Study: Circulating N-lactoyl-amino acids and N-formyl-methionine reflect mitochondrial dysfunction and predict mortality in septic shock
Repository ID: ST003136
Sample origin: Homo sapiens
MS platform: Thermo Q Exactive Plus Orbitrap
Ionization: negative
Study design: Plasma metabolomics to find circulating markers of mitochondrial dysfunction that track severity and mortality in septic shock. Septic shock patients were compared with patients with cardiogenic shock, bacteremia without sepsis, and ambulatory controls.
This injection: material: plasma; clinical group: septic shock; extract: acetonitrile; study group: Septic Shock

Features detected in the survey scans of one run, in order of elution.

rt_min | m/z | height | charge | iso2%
3.80 | 236.103 | 3.7e5 | - | -
3.80 | 239.040 | 2.7e5 | - | -
3.80 | 232.088 | 2.3e5 | - | -
3.80 | 522.260 | 1.6e5 | - | -
3.80 | 328.998 | 1.3e5 | - | -
3.80 | 237.077 | 1.3e5 | - | -
3.80 | 406.975 | 1.3e5 | - | -
3.80 | 641.355 | 1.1e5 | - | -
3.80 | 325.166 | 9.8e4 | - | -
3.80 | 143.131 | 9.1e4 | - | -
3.80 | 88.041 | 8.6e4 | - | -
3.80 | 118.041 | 8.2e4 | - | -
3.80 | 168.041 | 8.2e4 | - | -
3.80 | 327.163 | 8.0e4 | - | -
3.80 | 323.134 | 7.9e4 | - | -
3.80 | 289.189 | 7.8e4 | - | -
3.80 | 267.035 | 7.4e4 | - | -
3.80 | 328.002 | 6.7e4 | - | -
3.80 | 524.257 | 6.6e4 | - | -
3.80 | 276.932 | 6.1e4 | - | -
3.80 | 208.062 | 6.0e4 | - | -
3.80 | 136.052 | 4.8e4 | - | -
3.80 | 127.076 | 4.2e4 | - | -
3.82 | 224.028 | 7.9e5 | - | -
3.82 | 312.073 | 4.4e5 | - | -
3.82 | 216.981 | 2.7e5 | - | -
3.82 | 217.108 | 2.3e5 | - | -
3.82 | 277.145 | 1.6e5 | - | -
3.82 | 136.040 | 1.5e5 | - | -
3.82 | 116.973 | 1.5e5 | - | -
3.82 | 157.027 | 1.4e5 | - | -
3.82 | 226.024 | 1.4e5 | - | -
3.82 | 130.087 | 7.8e4 | - | -
3.82 | 473.276 | 7.3e4 | - | -
3.82 | 132.946 | 6.6e4 | - | -
3.82 | 462.287 | 6.3e4 | - | -
3.82 | 144.103 | 5.8e4 | - | -
3.82 | 148.041 | 5.5e4 | - | -
3.82 | 177.041 | 4.4e4 | - | -
3.84 | 597.365 | 7.5e5 | 1 | 8
3.84 | 100.023 | 5.9e5 | - | -
3.84 | 197.046 | 2.9e5 | - | -
3.84 | 144.013 | 2.8e5 | - | -
3.84 | 312.909 | 2.7e5 | 1 | 34
3.84 | 181.072 | 2.4e5 | - | -
3.84 | 219.037 | 2.3e5 | - | -
3.84 | 303.002 | 2.3e5 | - | -
3.84 | 147.047 | 1.8e5 | - | -
3.84 | 539.250 | 1.6e5 | - | -
3.84 | 215.015 | 1.4e5 | - | -
3.84 | 251.095 | 1.4e5 | - | -
3.84 | 277.110 | 1.2e5 | - | -
3.84 | 242.044 | 1.2e5 | - | -
3.84 | 548.264 | 9.3e4 | - | -
3.84 | 172.958 | 8.5e4 | - | -
3.84 | 303.135 | 7.7e4 | - | -
3.84 | 261.001 | 7.2e4 | - | -
3.84 | 221.035 | 7.1e4 | - | -
3.84 | 92.925 | 6.1e4 | - | -
3.84 | 159.024 | 5.8e4 | - | -
3.84 | 94.922 | 4.8e4 | - | -
3.86 | 334.660 | 6.9e5 | 2 | -
3.86 | 132.868 | 6.1e5 | - | -
3.86 | 336.073 | 5.6e5 | 1 | -
3.86 | 164.840 | 4.5e5 | - | -
3.86 | 210.932 | 4.4e5 | - | -
3.86 | 509.276 | 3.9e5 | 1 | -
3.86 | 213.017 | 3.4e5 | - | -
3.86 | 169.834 | 3.0e5 | - | -
3.86 | 345.164 | 2.9e5 | 2 | -
3.86 | 167.837 | 2.8e5 | - | -
3.86 | 153.869 | 2.7e5 | - | -
3.86 | 307.119 | 1.9e5 | - | -
3.86 | 246.992 | 1.9e5 | - | -
3.86 | 193.035 | 1.7e5 | - | -
3.86 | 545.252 | 1.7e5 | - | -
3.86 | 267.124 | 1.7e5 | - | -
3.86 | 155.866 | 1.6e5 | - | -
3.86 | 121.051 | 1.4e5 | - | -
3.86 | 303.051 | 1.4e5 | - | -
3.86 | 209.934 | 1.2e5 | - | -
3.86 | 234.931 | 1.1e5 | - | -
3.86 | 159.103 | 8.6e4 | - | -
3.86 | 399.196 | 7.3e4 | - | -
3.86 | 275.036 | 7.0e4 | - | -
3.86 | 179.038 | 6.8e4 | - | -
3.86 | 183.016 | 5.0e4 | - | -
3.88 | 116.929 | 7.5e5 | - | -
3.88 | 135.895 | 6.8e5 | - | -
3.88 | 220.971 | 3.8e5 | - | -
3.88 | 160.936 | 3.1e5 | - | -
3.88 | 132.900 | 3.0e5 | - | -
3.88 | 225.113 | 2.0e5 | - | -
3.88 | 137.892 | 1.9e5 | - | -
3.88 | 332.077 | 1.8e5 | - | -
3.88 | 118.918 | 1.6e5 | - | -
3.88 | 479.229 | 1.6e5 | - | -
3.88 | 222.968 | 1.6e5 | - | -
3.88 | 294.113 | 1.5e5 | - | -
3.88 | 195.906 | 1.5e5 | - | -
3.88 | 696.219 | 1.3e5 | - | -
3.88 | 286.912 | 1.2e5 | - | -
3.88 | 182.013 | 1.2e5 | - | -
3.88 | 238.913 | 1.1e5 | - | -
3.88 | 296.100 | 9.7e4 | - | -
3.88 | 117.929 | 9.2e4 | - | -
3.88 | 291.084 | 7.1e4 | - | -
3.88 | 832.305 | 6.8e4 | - | -
3.88 | 92.931 | 6.6e4 | - | -
3.88 | 279.039 | 5.8e4 | - | -
3.88 | 176.961 | 5.7e4 | - | -
3.88 | 334.074 | 5.6e4 | - | -
3.88 | 92.899 | 5.1e4 | - | -
3.88 | 94.030 | 3.7e4 | - | -
3.90 | 96.970 | 8.1e5 | - | -
3.90 | 269.051 | 7.5e5 | - | -
3.90 | 429.167 | 5.5e5 | 1 | -
3.90 | 561.247 | 5.5e5 | 1 | 36
3.90 | 251.129 | 5.2e5 | 1 | -
3.90 | 267.074 | 3.8e5 | - | -
3.90 | 333.652 | 3.4e5 | - | -
3.90 | 158.021 | 3.3e5 | - | -
3.90 | 252.942 | 3.3e5 | - | -
3.90 | 480.215 | 3.0e5 | 1 | -
3.90 | 147.066 | 2.7e5 | - | -
3.90 | 343.995 | 2.7e5 | - | -
3.90 | 308.078 | 2.0e5 | - | -
3.90 | 611.344 | 1.9e5 | - | -
3.90 | 268.054 | 1.7e5 | - | -
3.90 | 175.025 | 1.6e5 | - | -
3.90 | 629.179 | 1.6e5 | - | -
3.90 | 399.166 | 1.5e5 | - | -
3.90 | 166.984 | 1.5e5 | - | -
3.90 | 298.166 | 1.2e5 | - | -
3.90 | 327.072 | 9.8e4 | - | -
3.90 | 443.145 | 9.4e4 | - | -
3.90 | 363.049 | 9.3e4 | - | -
3.90 | 173.057 | 8.8e4 | - | -
3.90 | 171.114 | 7.0e4 | - | -
3.90 | 353.161 | 6.5e4 | - | -
3.90 | 168.858 | 5.7e4 | - | -
3.90 | 156.043 | 5.7e4 | - | -
3.90 | 155.046 | 5.6e4 | - | -
3.90 | 255.114 | 5.5e4 | - | -
3.90 | 491.168 | 5.3e4 | - | -
3.90 | 489.152 | 4.9e4 | - | -
3.90 | 236.953 | 4.8e4 | - | -
3.90 | 488.999 | 3.8e4 | - | -
3.90 | 202.961 | 3.7e4 | - | -
3.92 | 268.801 | 6.0e5 | - | -
3.92 | 152.884 | 5.9e5 | - | -
3.92 | 201.027 | 4.8e5 | 1 | -
3.92 | 241.145 | 4.6e5 | 1 | -
3.92 | 276.978 | 4.0e5 | - | -
3.92 | 210.842 | 3.9e5 | - | -
3.92 | 270.798 | 3.8e5 | - | -
3.92 | 266.804 | 3.6e5 | - | -
3.92 | 330.919 | 3.5e5 | 1 | 46
3.92 | 115.015 | 3.1e5 | - | -
3.92 | 208.845 | 2.9e5 | - | -
3.92 | 261.088 | 2.7e5 | - | -
3.92 | 235.073 | 2.3e5 | - | -
3.92 | 272.100 | 2.1e5 | - | -
3.92 | 154.881 | 1.9e5 | - | -
3.92 | 277.087 | 1.7e5 | - | -
3.92 | 278.975 | 1.3e5 | - | -
3.92 | 157.037 | 1.3e5 | - | -
3.92 | 186.077 | 1.2e5 | - | -
3.92 | 286.772 | 1.2e5 | - | -
3.92 | 275.982 | 9.3e4 | - | -
3.92 | 220.065 | 7.9e4 | - | -
3.92 | 277.978 | 7.2e4 | - | -
3.92 | 226.817 | 7.2e4 | - | -
3.92 | 566.334 | 6.8e4 | - | -
3.92 | 224.819 | 6.5e4 | - | -
3.92 | 130.996 | 6.1e4 | - | -
3.92 | 253.942 | 5.7e4 | - | -
3.92 | 166.861 | 5.6e4 | - | -
3.92 | 122.976 | 5.4e4 | - | -
3.92 | 344.731 | 5.3e4 | - | -
3.92 | 134.047 | 5.1e4 | - | -
3.92 | 444.674 | 4.9e4 | - | -
3.92 | 142.087 | 4.8e4 | - | -
3.92 | 299.046 | 4.7e4 | - | -
3.92 | 114.031 | 4.7e4 | - | -
3.92 | 180.042 | 4.6e4 | - | -
3.92 | 288.769 | 4.4e4 | - | -
3.92 | 127.040 | 4.1e4 | - | -
3.92 | 199.011 | 3.8e4 | - | -
3.92 | 139.051 | 3.7e4 | - | -
3.94 | 150.887 | 5.5e5 | - | -
3.94 | 231.064 | 4.6e5 | - | -
3.94 | 229.145 | 3.2e5 | - | -
3.94 | 325.081 | 2.1e5 | - | -
3.94 | 284.775 | 2.0e5 | - | -
3.94 | 212.840 | 1.8e5 | - | -
3.94 | 182.032 | 1.5e5 | - | -
3.94 | 233.061 | 1.5e5 | - | -
3.94 | 294.994 | 1.4e5 | - | -
3.94 | 272.795 | 1.4e5 | - | -
